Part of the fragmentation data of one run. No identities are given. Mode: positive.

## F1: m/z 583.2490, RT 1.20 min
     Ion m/z    intensity
=========================
     136.062           23
     146.060          217
     188.071          999
     189.073           92
     205.097          270

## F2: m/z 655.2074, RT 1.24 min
     Ion m/z    intensity
=========================
     146.060          116
     188.071          999
     189.074           47
     205.097          660
     206.101           31

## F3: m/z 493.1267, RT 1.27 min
     Ion m/z    intensity
=========================
     144.081           27
     146.060          204
     159.092           36
     188.071          999
     189.074           60
     205.097          234

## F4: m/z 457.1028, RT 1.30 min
     Ion m/z    intensity
=========================
     136.076           51
     192.033          272
     210.044          999
     211.047           31
     218.013           28
     228.055          207
     236.023          552
     254.033          993
     255.037           49
     272.044           60
     278.044           40
     296.055           33
     327.101          278
     345.112           51
     353.080           52
     397.071          510
     398.074           57
     415.081          242

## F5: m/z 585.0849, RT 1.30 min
     Ion m/z    intensity
=========================
     105.033           31
     192.033          150
     210.044          559
     218.012           37
     228.055          106
     236.023          566
     237.027           30
     254.033          999
     255.037           43
     272.044           57
     326.069           33
     327.102          112
     344.083           25
     353.080           36
     397.071          342
     398.073           38
     415.081          147
     424.038           48

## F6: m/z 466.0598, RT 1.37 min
     Ion m/z    intensity
=========================
     192.033           98
     210.044          400
     218.013           22
     228.055           78
     236.023          607
     254.033          999
     255.037           67
     262.989           44
     272.044           47
     278.044           68
     296.054           70
     326.069           22
     424.037           52

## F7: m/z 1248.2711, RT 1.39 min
     Ion m/z    intensity
=========================
     206.048          876
     223.075          999
     224.078           43
     411.089           51
     428.117          126

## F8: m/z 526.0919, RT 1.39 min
     Ion m/z    intensity
=========================
     114.066           26
     192.033           65
     210.044          204
     218.013           52
     228.054           43
     236.023          607
     254.033          999
     255.037           21
     262.990           40
     272.044           49
     278.044          138
     296.055           79
     326.070           50
     344.080           51
     406.024           46
     424.036          200
     442.048           64

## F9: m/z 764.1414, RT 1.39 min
     Ion m/z    intensity
=========================
      70.065           93
     187.108           23
     192.033          118
     210.044          428
     228.055           88
     236.023          582
     254.033          999
     255.036           29
     272.045           35
     326.070           27
     327.100          144
     344.081           23
     397.071          585
     398.074           33
     415.081          331
     424.037          101
     442.051           34

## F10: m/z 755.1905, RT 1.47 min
     Ion m/z    intensity
=========================
     116.002           49
     134.012           42
     142.018           62
     160.028           80
     192.033           60
     206.049          102
     218.050           33
     259.075          999
     260.059           71
     260.079           46
     277.085          656
     278.094           34
     321.076          102
     339.086           34
     344.128          133
     479.197           51
     491.079           58
     567.176          115

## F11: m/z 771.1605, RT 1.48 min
     Ion m/z    intensity
=========================
     157.990          110
     175.016           94
     208.006          113
     232.042          206
     234.021          999
     235.024           63
     273.031          141
     274.039          428
     275.047          690
     276.031           54
     293.058          827
     294.061           58
     307.037          545
     319.037          317
     360.101           93
     361.083          100
     411.100           83
     583.149           62

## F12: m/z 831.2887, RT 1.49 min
     Ion m/z    intensity
=========================
     116.002           34
     142.017           63
     160.028           92
     192.033           71
     206.049           79
     210.043           31
     227.071           43
     259.075          999
     260.054           56
     260.084           39
     277.085          771
     278.093           29
     344.128          150
     395.130           33
     462.171           27
     479.198           50
     523.187           36
     567.176          178

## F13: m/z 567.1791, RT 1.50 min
     Ion m/z    intensity
=========================
      97.991           52
     116.002           66
     130.050           48
     134.012           55
     142.018           83
     160.028          148
     192.033          116
     206.049          101
     234.021           50
     259.075          999
     260.054           70
     277.086          709
     293.058           56
     303.073          348
     307.038           75
     344.128          199
     395.128           52
     567.176           70

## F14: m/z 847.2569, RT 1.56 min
     Ion m/z    intensity
=========================
     157.990           76
     208.006           71
     232.043          127
     234.021          608
     273.031          102
     274.039          999
     275.046          527
     293.057          593
     294.059           54
     307.037          405
     308.038           44
     319.037          227
     360.100           69
     361.084           68
     411.100           50
     478.142           62
     480.122           66
     583.143           56

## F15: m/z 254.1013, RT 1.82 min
     Ion m/z    intensity
=========================
      61.040          248
      76.040          512
      81.034          840
      91.054          440
      94.065          260
     108.044          269
     137.060          999
     166.086          342
     176.070          309
     179.070          279
     180.102          251
     188.071          607
     190.086          243
     206.081          460
     208.097          364
     218.082          375
     236.091          338
     254.100          598

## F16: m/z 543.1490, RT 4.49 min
     Ion m/z    intensity
=========================
     114.066          102
     227.095           34
     255.125           52
     263.094           97
     281.105          999
     282.108           59
     289.216           26
     299.116          504
     300.119           24
     304.121           26
     323.127          190
     325.095          127
     341.138           65
     343.106          207
     367.112          176
     385.126           81
     395.102           25
     423.095           41

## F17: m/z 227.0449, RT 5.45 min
     Ion m/z    intensity
=========================
      84.960          380
      86.096           27
      98.987           97
     100.112           41
     101.986           65
     102.970           87
     114.066          197
     116.997          131
     117.980           25
     119.997           60
     120.981           54
     135.008          157
     144.992          280
     161.969           29
     163.003          999
     167.070           27
     181.013          147
     186.019           41

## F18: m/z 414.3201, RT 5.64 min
     Ion m/z    intensity
=========================
      95.086          140
     119.085          999
     349.855           70
     379.981           74
     414.322          289

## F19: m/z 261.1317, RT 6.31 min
     Ion m/z    intensity
=========================
      86.060           63
     109.076           81
     116.975           55
     120.081           85
     131.985           54
     149.996           70
     160.965          100
     173.995           61
     174.992           87
     177.976           59
     178.975           72
     188.117           84
     192.005           82
     200.991           85
     261.130          999

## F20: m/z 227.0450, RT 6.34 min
     Ion m/z    intensity
=========================
      84.960          405
      98.986          100
     101.986           70
     102.970           99
     114.066          111
     116.972           42
     116.997          165
     117.980           94
     119.975           36
     119.997           75
     120.981           56
     135.008          182
     144.992          310
     161.969          104
     163.003          999
     163.965           50
     181.013          118
     186.018           72

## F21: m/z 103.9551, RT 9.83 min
     Ion m/z    intensity
=========================
      58.066          999
      61.040          256
      62.037           75
      62.043           91
      86.060           22
      95.049           49

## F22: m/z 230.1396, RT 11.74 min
     Ion m/z    intensity
=========================
      59.061           16
      70.065          133
      83.060           18
     107.060           33
     124.087           20
     147.091           25
     148.087          163
     149.071          105
     149.082           28
     172.087           30
     184.889           27
     188.118           63
     189.113          326
     190.096           34
     190.122           29
     212.117           20
     213.115           18
     230.142          999

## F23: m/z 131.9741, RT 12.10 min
     Ion m/z    intensity
=========================
      56.965          166
      61.040          142
      68.008          284
      72.937          195
      77.013          771
      86.018          115
      86.096           41
      87.004          194
      88.004          999
      89.002          448
      90.948           83
      97.009          338
      98.007          151
     100.028           70
     113.963          209
     115.964          231
     117.959           92
     131.974          111

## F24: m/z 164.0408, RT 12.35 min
     Ion m/z    intensity
=========================
      61.040          129
      84.960          674
      98.987           92
     100.076          133
     102.970          154
     116.966           61
     116.997          200
     118.967           85
     119.975           94
     120.981           88
     135.008          290
     136.021           65
     136.985           63
     139.029          109
     139.982          106
     140.972           86
     141.025          999
     164.041          387

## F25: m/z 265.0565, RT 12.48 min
     Ion m/z    intensity
=========================
      84.960          174
      90.948           48
      98.987           71
     101.986           50
     116.997           84
     130.050          150
     134.961           66
     135.008           75
     144.992          324
     148.988           48
     163.003          999
     177.967          294
     181.013          131
     191.994           52
     194.994           47
     195.978           96
     205.025          139
     210.004          144

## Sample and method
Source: Homo sapiens
Mass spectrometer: Q Exactive
Preparation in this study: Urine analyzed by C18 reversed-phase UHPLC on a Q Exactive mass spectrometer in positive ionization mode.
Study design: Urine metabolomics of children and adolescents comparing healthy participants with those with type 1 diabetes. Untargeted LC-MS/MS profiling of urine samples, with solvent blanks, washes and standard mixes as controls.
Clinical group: healthy
Material: urine
Method: C18 RP-UHPLC positive mode, Q Exactive
Dataset: SEED Grants - - Urine
Keywords: GNPS, Urine, SEED Grants, Metabolomics
Accession: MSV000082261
